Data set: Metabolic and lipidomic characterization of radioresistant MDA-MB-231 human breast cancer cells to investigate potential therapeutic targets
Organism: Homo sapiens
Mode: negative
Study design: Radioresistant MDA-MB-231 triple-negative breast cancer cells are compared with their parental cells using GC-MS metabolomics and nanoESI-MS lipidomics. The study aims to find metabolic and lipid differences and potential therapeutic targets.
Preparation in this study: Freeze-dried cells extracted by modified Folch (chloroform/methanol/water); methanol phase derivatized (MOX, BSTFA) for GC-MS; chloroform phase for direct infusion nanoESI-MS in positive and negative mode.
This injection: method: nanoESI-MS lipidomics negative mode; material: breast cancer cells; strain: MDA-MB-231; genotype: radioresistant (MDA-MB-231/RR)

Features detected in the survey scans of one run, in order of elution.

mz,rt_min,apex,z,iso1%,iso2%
538.2,1.52,6.0e3,-,-,-
758.5,1.52,3.8e3,-,-,-
599.8,1.52,3.7e3,-,-,-
774.6,1.52,3.6e3,-,-,-
578.7,1.52,3.1e3,-,-,-
532.7,1.52,2.5e3,-,-,-
789.5,1.52,6.7e3,-,-,-
1039.9,1.52,2.6e3,-,-,-
604.4,1.52,2.6e3,-,-,-
630.7,1.52,4.8e3,-,-,-
558.1,1.52,4.6e3,-,-,-
863.6,1.52,4.3e3,-,-,-
1041.7,1.52,2.6e3,-,-,-
766.5,1.52,3.7e3,-,-,-
749.5,1.52,3.2e3,-,-,-
1062.1,1.52,2.7e3,1,105,-
1036.5,1.52,2.7e3,1,101,-
606.6,1.52,6.3e3,-,-,-
789.7,1.52,6.0e3,-,-,-
790.4,1.52,5.8e3,1,52,-
511.0,1.52,4.9e3,1,52,-
549.2,1.52,3.2e3,-,-,-
551.2,1.53,3.9e3,-,-,-
566.7,1.53,3.5e3,-,-,-
832.7,1.53,3.4e3,-,-,-
816.5,1.53,2.8e3,1,47,-
834.3,1.53,3.7e3,-,-,-
540.1,1.53,3.7e3,-,-,-
577.2,1.53,3.5e3,-,-,-
775.7,1.53,3.0e3,-,-,-
888.6,1.53,2.8e3,-,-,-
626.2,1.53,2.7e3,-,-,-
693.5,1.53,2.6e3,-,-,-
560.5,1.53,6.1e3,-,-,-
809.0,1.53,5.6e3,-,-,-
1066.5,1.53,3.3e3,-,-,-
832.4,1.53,3.2e3,-,-,-
614.7,1.53,3.0e3,-,-,-
596.2,1.53,5.1e3,-,-,-
556.8,1.53,5.0e3,-,-,-
806.3,1.53,3.7e3,-,-,-
632.1,1.53,3.6e3,-,-,-
1066.0,1.53,3.4e3,-,-,-
630.3,1.53,3.3e3,-,-,-
1088.2,1.53,3.1e3,-,-,-
605.3,1.53,2.7e3,-,-,-
569.1,1.53,2.5e3,-,-,-
616.2,1.53,6.6e3,-,-,-
887.6,1.53,5.3e3,-,-,-
588.2,1.53,5.1e3,1,56,-
632.8,1.53,4.5e3,-,-,-
819.4,1.53,4.1e3,-,-,-
836.4,1.53,3.6e3,1,66,-
594.8,1.53,3.6e3,-,-,-
579.2,1.53,3.4e3,-,-,-
832.4,1.53,3.3e3,-,-,-
762.4,1.53,3.2e3,-,-,-
592.1,1.54,4.8e3,1,60,-
615.3,1.54,3.4e3,-,-,-
805.3,1.54,3.3e3,-,-,-
599.0,1.54,2.6e3,-,-,-
861.6,1.54,3.6e3,-,-,-
775.3,1.54,3.4e3,-,-,-
1014.8,1.54,3.0e3,1,49,-
816.4,1.54,2.8e3,-,-,-
608.2,1.54,6.6e3,-,-,-
539.3,1.54,5.8e3,1,55,-
886.6,1.54,5.8e3,1,80,-
587.8,1.54,5.4e3,-,-,-
599.9,1.54,4.9e3,-,-,-
758.2,1.54,4.7e3,-,-,-
835.5,1.54,4.0e3,-,-,-
1066.4,1.54,3.5e3,-,-,-
749.7,1.54,3.2e3,-,-,-
764.5,1.54,2.8e3,1,58,-
810.5,1.54,3.7e3,-,-,-
593.5,1.54,3.4e3,-,-,-
666.2,1.54,3.0e3,-,-,-
639.9,1.54,2.9e3,-,-,-
1039.6,1.54,2.9e3,-,-,-
539.1,1.55,6.5e3,-,-,-
806.8,1.55,5.5e3,-,-,-
613.2,1.55,5.1e3,-,-,-
612.9,1.55,5.1e3,-,-,-
609.7,1.55,4.8e3,-,-,-
783.9,1.55,4.7e3,-,-,-
606.1,1.55,4.3e3,-,-,-
775.6,1.55,3.9e3,-,-,-
863.6,1.55,3.9e3,-,-,-
614.9,1.55,3.3e3,-,-,-
533.1,1.55,3.3e3,-,-,-
511.4,1.55,3.2e3,-,-,-
561.5,1.55,6.5e3,-,-,-
577.9,1.55,5.4e3,-,-,-
831.7,1.55,3.2e3,-,-,-
832.2,1.55,3.1e3,-,-,-
745.6,1.55,2.9e3,-,-,-
1041.6,1.55,2.7e3,-,-,-
583.5,1.55,6.0e3,-,-,-
834.5,1.55,3.8e3,-,-,-
774.5,1.55,3.7e3,-,-,-
550.2,1.55,3.6e3,-,-,-
1064.2,1.55,3.4e3,-,-,-
642.1,1.55,3.0e3,-,-,-
552.4,1.55,2.9e3,-,-,-
721.5,1.55,2.9e3,-,-,-
720.5,1.55,2.9e3,-,-,-
629.6,1.55,2.7e3,-,-,-
773.5,1.55,2.7e3,-,-,-
638.1,1.55,2.5e3,-,-,-
789.4,1.55,6.6e3,-,-,-
576.1,1.55,3.9e3,-,-,-
591.1,1.55,3.7e3,-,-,-
557.9,1.55,3.3e3,-,-,-
836.6,1.55,2.9e3,-,-,-
865.5,1.55,2.7e3,-,-,-
809.7,1.55,4.0e3,-,-,-
766.4,1.55,3.7e3,-,-,-
578.8,1.55,3.1e3,-,-,-
1042.5,1.55,2.6e3,1,56,-
1065.8,1.56,3.5e3,-,-,-
630.0,1.56,3.3e3,-,-,-
580.9,1.56,3.2e3,-,-,-
598.4,1.56,2.9e3,-,-,-
596.3,1.56,5.2e3,-,-,-
630.8,1.56,4.1e3,-,-,-
580.1,1.56,4.1e3,-,-,-
750.6,1.56,3.5e3,-,-,-
761.2,1.56,5.2e3,-,-,-
593.1,1.56,3.1e3,-,-,-
596.7,1.56,2.9e3,-,-,-
568.1,1.56,5.6e3,-,-,-
784.0,1.56,5.0e3,-,-,-
557.3,1.56,4.3e3,-,-,-
641.2,1.56,2.7e3,-,-,-
637.2,1.56,2.6e3,-,-,-
636.0,1.56,2.5e3,-,-,-
590.0,1.56,4.8e3,-,-,-
588.0,1.56,4.4e3,-,-,-
551.2,1.56,4.0e3,-,-,-
597.3,1.56,3.5e3,-,-,-
757.7,1.56,3.5e3,-,-,-
722.6,1.57,3.6e3,-,-,-
1068.1,1.57,3.4e3,-,-,-
791.5,1.57,3.3e3,1,72,-
618.1,1.57,2.9e3,-,-,-
889.6,1.57,2.6e3,1,82,-
614.0,1.57,4.0e3,-,-,-
552.1,1.57,3.7e3,-,-,-
1040.0,1.57,3.0e3,1,91,-
776.7,1.57,3.0e3,-,-,-
863.3,1.57,2.9e3,-,-,-
1036.9,1.57,2.8e3,-,-,-
577.4,1.57,2.8e3,-,-,-
581.9,1.57,5.8e3,-,-,-
719.6,1.57,4.2e3,-,-,-
746.6,1.57,3.3e3,-,-,-
533.3,1.57,2.9e3,-,-,-
864.6,1.57,2.6e3,-,-,-
1039.5,1.57,2.5e3,-,-,-
538.6,1.57,4.3e3,-,-,-
549.0,1.57,3.2e3,-,-,-
549.2,1.57,2.8e3,-,-,-
767.5,1.57,2.7e3,-,-,-
615.9,1.58,5.5e3,-,-,-
595.6,1.58,3.5e3,-,-,-
812.4,1.58,3.2e3,1,56,-
1037.3,1.58,2.9e3,-,-,-
1064.4,1.58,2.8e3,-,-,-
577.5,1.58,4.2e3,-,-,-
632.8,1.58,4.0e3,-,-,-
578.9,1.58,3.4e3,-,-,-
599.8,1.58,3.3e3,-,-,-
861.6,1.58,3.2e3,1,64,-
764.5,1.58,3.0e3,-,-,-
579.8,1.58,2.9e3,-,-,-
1039.3,1.58,2.7e3,-,-,-
565.8,1.58,6.5e3,-,-,-
550.2,1.58,5.0e3,-,-,-
622.1,1.58,3.1e3,1,64,-
600.3,1.58,2.7e3,-,-,-
831.2,1.58,2.6e3,-,-,-
596.1,1.58,5.4e3,-,-,-
595.1,1.58,4.5e3,-,-,-
568.3,1.58,4.4e3,-,-,-
863.6,1.58,4.0e3,-,-,-
635.0,1.58,2.7e3,-,-,-
1089.6,1.58,2.6e3,-,-,-
509.1,1.58,4.9e3,-,-,-
576.1,1.58,4.2e3,-,-,-
604.8,1.58,2.9e3,-,-,-
1069.4,1.58,2.6e3,-,-,-
887.6,1.59,6.2e3,1,49,-
609.8,1.59,5.4e3,-,-,-
534.3,1.59,4.9e3,-,-,-
761.6,1.59,4.1e3,-,-,-
617.1,1.59,3.7e3,-,-,-
750.0,1.59,2.6e3,-,-,-
589.5,1.59,2.6e3,-,-,-
833.0,1.59,2.6e3,-,-,-
